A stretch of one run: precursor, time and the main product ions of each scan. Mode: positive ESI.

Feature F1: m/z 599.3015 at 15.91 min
<pre>
• 263.1343:100
• 486.2413:87
• 226.1181:83
• 451.2253:33
• 70.0661:29
• 485.2453:23
• 209.0867:22
• 233.1309:22
• 198.1203:19
• 471.2346:17
• 451.2482:16
• 407.2199:16
• 488.2737:13
• 458.2327:12
• 457.2311:12
• 136.0758:11
• 322.1675:10
• 581.2566:9
• 208.1124:8
• 166.0835:7
• 261.1093:6
• 197.1300:5
</pre>

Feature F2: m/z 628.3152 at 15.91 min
<pre>
• 389.2272:100
• 388.2148:61
• 360.1890:19
• 291.1658:17
• 292.1693:16
• 337.1469:15
• 70.0677:12
• 388.2444:9
• 194.1197:8
• 610.2441:6
• 263.1355:6
• 584.2819:6
• 582.2277:6
• 120.0805:4
• 454.1041:4
• 254.1171:4
• 197.0805:3
• 195.1209:3
</pre>

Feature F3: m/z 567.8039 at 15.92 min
<pre>
• 360.1890:100
• 361.1912:66
• 263.1381:53
• 354.1764:50
• 393.2441:36
• 421.2363:31
• 209.0924:25
• 280.1663:24
• 226.1153:21
• 70.0666:20
• 257.1250:20
• 308.1712:19
• 185.1730:17
• 394.2472:16
• 198.1259:13
• 86.0993:13
• 422.2420:11
• 72.0831:10
• 227.1271:8
• 208.1070:8
• 355.1939:8
• 181.0979:7
</pre>

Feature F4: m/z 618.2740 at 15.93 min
<pre>
• 618.2724:100
• 487.7097:26
• 473.7024:16
• 600.1658:12
• 536.2177:11
• 609.7467:9
• 544.7372:8
• 218.1278:7
• 217.1312:7
• 309.1254:6
• 616.3010:6
• 600.2798:6
• 120.0851:5
• 434.2477:5
• 360.6632:5
• 86.0984:4
• 390.1574:2
</pre>

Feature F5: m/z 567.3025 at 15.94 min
<pre>
• 360.1944:100
• 263.1379:64
• 393.2507:37
• 354.1825:34
• 421.2520:33
• 226.1197:23
• 70.0679:18
• 280.1667:17
• 337.1708:16
• 181.1035:15
• 257.1409:10
• 193.0951:9
• 198.1401:9
• 86.0984:9
• 454.2082:8
• 185.1720:7
• 243.1496:7
• 513.2845:6
• 488.2618:6
• 209.1009:6
• 84.0462:6
• 240.1047:5
</pre>

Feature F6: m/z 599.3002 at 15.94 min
<pre>
• 263.1385:100
• 451.2458:57
• 226.1182:48
• 233.1338:25
• 488.2579:24
• 70.0717:20
• 581.2791:19
• 86.1026:19
• 451.1021:17
• 397.1603:16
• 373.1859:16
• 581.2230:13
• 571.2294:13
• 160.1325:10
• 141.0654:10
• 225.1259:8
• 262.1379:4
</pre>

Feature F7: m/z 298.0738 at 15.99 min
<pre>
• 239.0360:100
• 282.0507:48
• 183.0116:47
• 257.0437:42
• 266.0219:36
• 249.9941:24
• 221.0250:21
• 138.9839:16
• 191.0043:14
• 206.0137:13
• 252.0630:13
• 177.0538:12
• 154.9836:11
• 154.9487:10
• 237.0229:10
• 167.0159:8
• 126.9846:8
• 73.0481:8
• 128.9634:7
• 72.9362:6
• 140.9887:6
• 112.9689:6
</pre>

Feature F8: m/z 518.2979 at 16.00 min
<pre>
• 276.1339:100
• 375.1917:55
• 120.0831:49
• 518.3022:48
• 165.1021:46
• 242.0765:40
• 243.1635:35
• 375.2104:33
• 259.0997:26
• 70.0656:8
• 333.1968:8
• 144.1053:8
• 230.1357:6
• 182.1301:6
• 284.0821:4
</pre>

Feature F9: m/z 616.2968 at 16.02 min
<pre>
• 279.1348:100
• 392.1726:48
• 227.0996:44
• 392.1891:23
• 277.1137:22
• 70.0663:18
• 199.1095:15
• 598.2104:12
• 263.1373:10
• 374.1677:10
• 255.1697:10
• 526.1936:9
• 276.1074:8
• 322.1763:7
• 241.1312:6
• 388.1472:6
• 358.1815:6
• 616.2880:5
• 231.1204:5
• 501.2584:4
• 120.0834:4
• 451.1932:4
</pre>

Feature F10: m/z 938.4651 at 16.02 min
<pre>
• 710.3131:100
• 938.4535:79
• 466.1931:31
• 682.3096:20
• 473.2740:17
• 563.2338:16
• 355.1618:13
• 240.0947:10
• 229.1550:9
• 258.1037:7
• 438.1962:7
• 217.1324:6
• 665.2770:6
• 930.0220:6
• 209.0968:4
• 563.2625:3
• 509.2364:3
</pre>

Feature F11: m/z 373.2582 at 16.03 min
<pre>
• 268.9981:100
• 357.0705:58
• 252.9679:46
• 267.0026:38
• 283.0484:34
• 251.9656:26
• 73.0479:25
• 270.9726:23
• 250.9723:20
• 250.9895:18
• 267.9892:15
• 180.9601:10
• 337.2328:9
• 149.0446:9
• 74.0526:9
• 266.9846:8
• 206.0947:7
• 186.0534:7
• 207.0343:6
• 248.9837:6
• 209.0031:5
• 75.0413:5
</pre>

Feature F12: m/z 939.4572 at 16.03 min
<pre>
• 939.4601:100
• 695.3532:43
• 711.3079:38
• 489.2327:37
• 711.3425:29
• 710.3177:29
• 423.2259:25
• 667.3378:25
• 548.2610:24
• 474.2911:23
• 245.1147:21
• 683.3124:21
• 217.1349:21
• 451.2264:21
• 921.4428:20
• 466.1945:19
• 338.1346:18
• 695.3333:17
• 467.1770:15
• 695.3209:14
• 682.3165:12
• 564.2570:11
</pre>

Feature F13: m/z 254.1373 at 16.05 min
<pre>
• 136.0756:100
• 98.9763:46
• 254.1398:37
• 181.1012:25
• 148.9939:23
• 79.0602:4
</pre>

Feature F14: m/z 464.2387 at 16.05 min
<pre>
• 464.2395:100
• 225.1604:60
• 436.2144:52
• 149.0181:38
• 206.1374:36
• 86.0967:17
• 81.0747:17
• 137.0705:14
• 263.1465:10
• 120.0796:7
</pre>

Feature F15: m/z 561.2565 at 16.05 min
<pre>
• 263.1476:100
• 517.1844:75
• 517.2807:75
• 263.1329:47
• 357.1541:47
• 201.1060:35
• 311.1371:29
• 543.2191:29
• 72.0815:21
• 543.1671:19
• 70.0667:14
• 253.1093:13
</pre>

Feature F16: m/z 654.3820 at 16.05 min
<pre>
• 410.2043:100
• 654.3730:97
• 523.3010:94
• 495.2853:50
• 282.1418:49
• 636.3063:36
• 478.2632:36
• 299.1697:34
• 254.1555:29
• 523.2698:23
• 214.1558:16
• 382.2198:14
• 495.3094:12
• 454.2216:12
• 240.1025:11
• 213.1191:11
• 132.1050:10
• 355.2177:10
• 410.1729:7
• 86.0997:7
• 281.2433:6
• 242.1405:6
</pre>

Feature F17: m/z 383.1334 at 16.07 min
<pre>
• 245.0986:100
• 209.0695:64
• 383.1303:63
• 244.0962:62
• 237.0665:35
• 181.0751:32
• 216.0965:22
• 217.1076:16
• 365.1273:10
• 154.0659:9
• 188.1020:9
• 355.1387:8
• 121.0309:6
• 227.0667:6
• 185.0767:5
• 156.0847:5
• 189.1102:5
• 215.0769:5
• 134.0641:5
• 145.0870:4
• 227.0774:4
• 347.1369:4
</pre>

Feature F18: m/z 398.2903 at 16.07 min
<pre>
• 398.2883:100
• 380.2926:13
• 196.1704:10
• 268.1849:9
• 70.0671:9
• 194.1520:8
• 362.2805:7
• 298.1991:6
• 248.1600:6
• 278.0860:6
• 167.0562:5
• 281.0775:4
• 380.2690:4
• 362.2635:3
• 354.1366:3
• 96.0884:3
• 250.1697:3
• 244.0337:3
• 215.1396:3
• 380.2016:2
• 120.0794:2
• 119.0826:2
</pre>

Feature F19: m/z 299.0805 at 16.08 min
<pre>
• 250.9893:100
• 283.0461:90
• 267.0253:61
• 265.0230:39
• 267.0092:32
• 209.0469:23
• 299.0771:20
• 95.0889:19
• 253.0710:19
• 248.9830:19
• 207.0084:17
• 283.0628:13
• 67.0554:13
• 81.0768:11
• 161.0095:10
• 67.0635:6
• 209.0276:6
• 205.0132:6
• 73.0480:3
</pre>

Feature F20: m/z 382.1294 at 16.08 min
<pre>
• 244.0962:100
• 382.1269:36
• 216.1000:12
• 354.1323:8
• 215.0935:6
• 214.0824:5
• 188.1034:5
• 121.0278:4
• 198.0888:4
• 268.0971:3
• 135.0434:3
</pre>

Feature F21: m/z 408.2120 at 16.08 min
<pre>
• 234.1477:100
• 147.0848:85
• 147.0729:57
• 120.0803:49
• 130.0494:45
• 86.0936:41
• 101.0779:38
• 215.1283:27
• 149.0650:26
• 84.0459:24
• 277.1084:23
• 218.0745:21
• 98.0595:18
• 162.0543:18
• 349.1355:17
• 149.0166:17
• 390.1939:14
• 192.0824:13
• 158.1145:12
• 86.1005:9
• 223.1028:7
• 103.0539:5
</pre>

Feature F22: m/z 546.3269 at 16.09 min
<pre>
• 263.1383:100
• 546.3275:69
• 528.2170:44
• 528.2900:27
• 510.2176:21
• 387.1176:19
• 70.0703:13
• 86.0938:9
• 141.0695:6
</pre>

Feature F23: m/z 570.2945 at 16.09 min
<pre>
• 570.3008:100
• 342.1392:86
• 455.2320:58
• 158.0983:33
• 455.2095:23
• 168.0825:19
• 196.0684:17
• 324.1380:13
• 86.0986:13
• 185.1111:12
• 438.2636:11
• 156.0750:9
• 552.1946:9
• 129.0682:8
• 229.1487:8
• 330.1459:7
• 325.1035:7
• 72.0844:6
• 455.2641:6
• 314.1421:5
• 455.1948:4
• 185.1006:4
</pre>

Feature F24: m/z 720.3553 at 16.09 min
<pre>
• 246.1193:100
• 245.1113:100
• 546.1194:99
• 70.0686:71
• 390.1794:42
• 183.1494:29
• 86.0966:20
</pre>

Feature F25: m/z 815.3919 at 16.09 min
<pre>
• 229.1444:100
• 473.2633:72
• 441.1489:69
• 274.1048:55
• 487.2436:49
• 299.1467:38
• 769.2433:31
</pre>

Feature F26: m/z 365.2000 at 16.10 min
<pre>
• 365.2024:100
• 252.1134:25
• 252.1317:9
• 263.0931:6
• 191.0802:5
• 177.0559:5
• 120.0818:4
• 150.9111:3
• 139.0444:3
• 247.0067:3
• 98.9794:3
• 81.0743:2
• 139.0369:2
• 251.0343:1
</pre>

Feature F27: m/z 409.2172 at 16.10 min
<pre>
• 391.2227:100
• 235.1531:78
• 147.0779:54
• 374.1444:49
• 285.1212:43
• 126.9430:28
• 374.2099:24
• 363.1597:24
• 160.0805:24
• 69.0696:21
• 72.0790:16
• 70.0671:16
• 285.1439:11
• 186.0890:9
• 130.0553:7
</pre>

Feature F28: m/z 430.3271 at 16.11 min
<pre>
• 86.0973:100
• 412.2088:82
• 186.1449:53
• 412.2947:45
• 227.1736:44
• 384.2103:29
• 199.1724:29
• 144.1051:27
• 199.1881:21
• 299.2369:13
• 211.1292:11
• 348.0907:7
• 132.1040:4
</pre>

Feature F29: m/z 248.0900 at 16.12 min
<pre>
• 117.0674:100
• 115.0534:74
• 202.0809:56
• 145.0598:40
• 91.0531:29
• 230.1368:19
• 128.0585:12
• 129.0716:8
• 98.0901:8
• 154.0672:8
• 89.0415:6
• 147.0570:5
• 116.0597:4
</pre>

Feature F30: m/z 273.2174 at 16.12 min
<pre>
• 174.1508:100
• 86.0982:97
• 72.0834:92
• 55.0576:46
• 84.0484:13
• 98.9783:12
• 69.0696:8
• 144.0782:7
• 77.0432:6
</pre>

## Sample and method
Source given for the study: vinegar
Instrument: Agilent 5977B,  TripleTOF5600
Sample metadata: material: commercial vinegar
Data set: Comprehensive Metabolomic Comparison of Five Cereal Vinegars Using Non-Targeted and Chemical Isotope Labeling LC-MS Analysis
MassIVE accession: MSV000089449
